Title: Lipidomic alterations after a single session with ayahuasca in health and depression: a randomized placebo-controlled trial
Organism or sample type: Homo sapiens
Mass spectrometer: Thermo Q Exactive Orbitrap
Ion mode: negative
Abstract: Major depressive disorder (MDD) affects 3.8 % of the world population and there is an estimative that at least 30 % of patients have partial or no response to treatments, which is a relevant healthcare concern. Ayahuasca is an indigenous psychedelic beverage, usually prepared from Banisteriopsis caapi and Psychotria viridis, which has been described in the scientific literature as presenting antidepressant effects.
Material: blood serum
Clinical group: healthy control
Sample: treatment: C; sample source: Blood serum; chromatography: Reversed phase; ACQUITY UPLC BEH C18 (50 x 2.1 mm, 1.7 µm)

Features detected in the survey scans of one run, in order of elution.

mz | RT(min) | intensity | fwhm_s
542.320 | 7.95 | 1.2e5 | 10
201.077 | 7.95 | 1.1e5 | 21
224.023 | 7.95 | 8.9e4 | 7
142.012 | 7.95 | 8.6e4 | 13
804.576 | 7.96 | 1.1e5 | 6
123.056 | 7.97 | 9.1e4 | 24
259.155 | 7.97 | 8.7e4 | 34
301.130 | 7.97 | 8.6e4 | 7
569.223 | 7.99 | 1.4e5 | 22
216.004 | 7.99 | 1.2e5 | 24
789.444 | 7.99 | 1.1e5 | 4
140.973 | 7.99 | 1.1e5 | 11
341.196 | 7.99 | 8.3e4 | 7
271.228 | 8.00 | 1.1e5 | 22
359.208 | 8.00 | 8.3e4 | 7
567.225 | 8.01 | 2.6e5 | 46
116.080 | 8.01 | 1.2e5 | 14
224.993 | 8.01 | 9.0e4 | 9
548.258 | 8.02 | 3.0e5 | 51
287.045 | 8.02 | 9.8e4 | 19
184.098 | 8.02 | 9.5e4 | 22
515.282 | 8.02 | 9.2e4 | 4
127.076 | 8.02 | 8.8e4 | 7
457.245 | 8.02 | 8.7e4 | 7
188.035 | 8.03 | 1.1e5 | 39
425.053 | 8.03 | 9.7e4 | 13
511.330 | 8.03 | 9.5e4 | 10
452.074 | 8.03 | 8.4e4 | 15
141.092 | 8.05 | 1.1e5 | 42
255.961 | 8.05 | 1.0e5 | 26
257.103 | 8.05 | 1.0e5 | 12
302.999 | 8.05 | 8.7e4 | 9
300.263 | 8.06 | 1.2e5 | 34
465.048 | 8.07 | 1.6e5 | 12
118.970 | 8.07 | 1.2e5 | 17
192.139 | 8.07 | 1.1e5 | 20
275.026 | 8.07 | 1.0e5 | 28
155.108 | 8.07 | 9.7e4 | 13
203.030 | 8.07 | 9.6e4 | 10
361.187 | 8.07 | 9.6e4 | 8
231.087 | 8.07 | 8.7e4 | 10
178.124 | 8.07 | 8.6e4 | 25
275.150 | 8.07 | 8.1e4 | 8
217.013 | 8.08 | 2.4e5 | 30
300.081 | 8.08 | 1.5e5 | 24
159.103 | 8.08 | 1.1e5 | 28
200.945 | 8.08 | 1.0e5 | 7
173.082 | 8.08 | 9.9e4 | 3
403.233 | 8.08 | 8.3e4 | 4
660.553 | 8.11 | 1.4e5 | 17
241.145 | 8.11 | 1.3e5 | 8
598.219 | 8.11 | 1.2e5 | 4
599.216 | 8.11 | 1.2e5 | 21
187.134 | 8.11 | 1.1e5 | 30
345.155 | 8.11 | 1.1e5 | 9
327.254 | 8.11 | 1.1e5 | 10
529.269 | 8.11 | 9.2e4 | 10
789.613 | 8.12 | 3.6e5 | 43
465.575 | 8.12 | 2.8e5 | 5
687.572 | 8.12 | 1.9e5 | 18
881.519 | 8.12 | 1.6e5 | 4
548.314 | 8.12 | 1.6e5 | 13
141.024 | 8.12 | 1.2e5 | 42
565.267 | 8.12 | 1.1e5 | 10
217.089 | 8.12 | 1.1e5 | 33
141.009 | 8.12 | 1.0e5 | 4
663.319 | 8.12 | 1.0e5 | 5
169.017 | 8.12 | 1.0e5 | 13
403.197 | 8.12 | 8.2e4 | 7
804.576 | 8.13 | 1.3e5 | 13
285.207 | 8.13 | 1.2e5 | 25
661.550 | 8.13 | 1.2e5 | 17
487.209 | 8.13 | 1.0e5 | 7
532.287 | 8.13 | 9.7e4 | 7
229.108 | 8.13 | 8.3e4 | 4
520.241 | 8.15 | 4.7e5 | 43
659.550 | 8.15 | 3.6e5 | 16
869.610 | 8.15 | 1.2e5 | 9
431.228 | 8.15 | 1.1e5 | 44
387.275 | 8.15 | 9.7e4 | 7
127.077 | 8.15 | 8.6e4 | 4
403.307 | 8.17 | 9.9e4 | 13
568.226 | 8.17 | 9.7e4 | 7
256.946 | 8.18 | 1.1e5 | 5
466.042 | 8.18 | 9.5e4 | 4
337.311 | 8.19 | 4.8e5 | 6
817.579 | 8.19 | 2.9e5 | 43
200.174 | 8.19 | 1.4e5 | 40
415.233 | 8.19 | 1.3e5 | 32
259.155 | 8.19 | 1.1e5 | 7
203.030 | 8.19 | 1.0e5 | 10
375.166 | 8.19 | 1.0e5 | 9
327.181 | 8.21 | 1.6e5 | 39
479.287 | 8.21 | 1.2e5 | 13
285.026 | 8.21 | 1.1e5 | 15
471.264 | 8.21 | 9.7e4 | 7
499.270 | 8.21 | 9.6e4 | 5
141.009 | 8.21 | 9.4e4 | 7
248.080 | 8.22 | 2.3e5 | 20
141.012 | 8.22 | 2.2e5 | 14
597.218 | 8.22 | 1.8e5 | 35
243.160 | 8.22 | 1.5e5 | 31
171.066 | 8.22 | 1.2e5 | 11
257.103 | 8.22 | 1.1e5 | 13
278.001 | 8.22 | 1.0e5 | 9
475.253 | 8.22 | 1.0e5 | 16
116.080 | 8.22 | 9.9e4 | 8
417.340 | 8.23 | 2.5e5 | 17
509.350 | 8.23 | 1.3e5 | 12
112.002 | 8.23 | 1.3e5 | 9
213.016 | 8.23 | 1.0e5 | 18
217.108 | 8.23 | 1.0e5 | 46
345.192 | 8.23 | 9.3e4 | 7
466.354 | 8.24 | 1.6e5 | 18
314.981 | 8.24 | 1.3e5 | 19
301.166 | 8.24 | 1.1e5 | 25
443.228 | 8.24 | 9.7e4 | 6
142.012 | 8.24 | 8.7e4 | 7
414.887 | 8.26 | 2.8e5 | 22
282.252 | 8.26 | 2.6e5 | 34
624.235 | 8.26 | 1.8e5 | 8
437.025 | 8.26 | 1.5e5 | 23
532.287 | 8.26 | 1.5e5 | 18
440.251 | 8.26 | 1.4e5 | 8
466.578 | 8.26 | 1.2e5 | 5
375.203 | 8.26 | 1.1e5 | 10
378.059 | 8.26 | 1.1e5 | 6
157.051 | 8.26 | 1.1e5 | 33
855.592 | 8.26 | 1.0e5 | 12
640.266 | 8.26 | 9.6e4 | 7
159.976 | 8.26 | 9.1e4 | 5
466.265 | 8.27 | 1.5e5 | 13
412.896 | 8.27 | 1.4e5 | 33
192.139 | 8.27 | 1.3e5 | 14
141.053 | 8.27 | 1.2e5 | 12
173.045 | 8.27 | 1.0e5 | 10
431.337 | 8.28 | 1.9e5 | 4
173.082 | 8.28 | 1.4e5 | 16
178.124 | 8.28 | 1.3e5 | 19
287.912 | 8.28 | 1.1e5 | 9
231.088 | 8.28 | 1.0e5 | 7
883.535 | 8.29 | 3.7e5 | 10
217.013 | 8.29 | 2.5e5 | 26
224.023 | 8.29 | 1.2e5 | 7
361.187 | 8.29 | 1.0e5 | 6
264.946 | 8.29 | 1.0e5 | 10
509.358 | 8.31 | 1.8e5 | 9
141.024 | 8.31 | 1.2e5 | 12
449.099 | 8.31 | 1.2e5 | 34
364.986 | 8.31 | 1.1e5 | 6
381.338 | 8.32 | 2.9e5 | 26
438.278 | 8.32 | 1.6e5 | 28
357.192 | 8.32 | 1.4e5 | 21
676.292 | 8.32 | 1.2e5 | 7
127.076 | 8.32 | 1.1e5 | 9
217.090 | 8.32 | 1.1e5 | 5
884.537 | 8.33 | 2.0e5 | 11
565.268 | 8.33 | 1.3e5 | 4
358.946 | 8.33 | 1.1e5 | 7
213.015 | 8.33 | 1.1e5 | 10
465.041 | 8.34 | 3.6e5 | 7
465.431 | 8.34 | 3.5e5 | 25
141.011 | 8.34 | 3.0e5 | 28
401.219 | 8.34 | 2.6e5 | 6
298.156 | 8.34 | 1.7e5 | 20
241.181 | 8.34 | 1.2e5 | 22
141.092 | 8.34 | 1.2e5 | 7
194.989 | 8.34 | 1.2e5 | 14
440.250 | 8.34 | 1.1e5 | 4
415.198 | 8.34 | 1.1e5 | 7
621.298 | 8.34 | 1.1e5 | 5
283.192 | 8.34 | 9.8e4 | 10
859.534 | 8.35 | 3.5e5 | 10
845.610 | 8.35 | 2.7e5 | 34
253.217 | 8.35 | 2.1e5 | 27
717.462 | 8.35 | 1.7e5 | 9
479.287 | 8.35 | 1.2e5 | 5
337.236 | 8.37 | 3.5e5 | 20
285.207 | 8.37 | 1.9e5 | 8
868.607 | 8.37 | 1.8e5 | 24
663.319 | 8.37 | 1.7e5 | 8
173.118 | 8.37 | 1.4e5 | 4
517.280 | 8.37 | 1.2e5 | 5
371.208 | 8.37 | 1.1e5 | 9
255.124 | 8.37 | 1.1e5 | 4
186.114 | 8.37 | 1.0e5 | 10
467.232 | 8.37 | 8.8e4 | 4
790.616 | 8.38 | 2.3e5 | 39
379.252 | 8.38 | 2.0e5 | 11
329.160 | 8.38 | 1.7e5 | 25
255.949 | 8.38 | 1.6e5 | 10
625.287 | 8.38 | 1.6e5 | 10
485.214 | 8.38 | 1.5e5 | 26
203.029 | 8.38 | 1.3e5 | 15
116.080 | 8.38 | 1.2e5 | 8
256.946 | 8.38 | 8.8e4 | 6
242.221 | 8.39 | 2.9e5 | 55
465.361 | 8.39 | 2.5e5 | 21
312.899 | 8.39 | 1.2e5 | 5
860.537 | 8.40 | 2.0e5 | 10
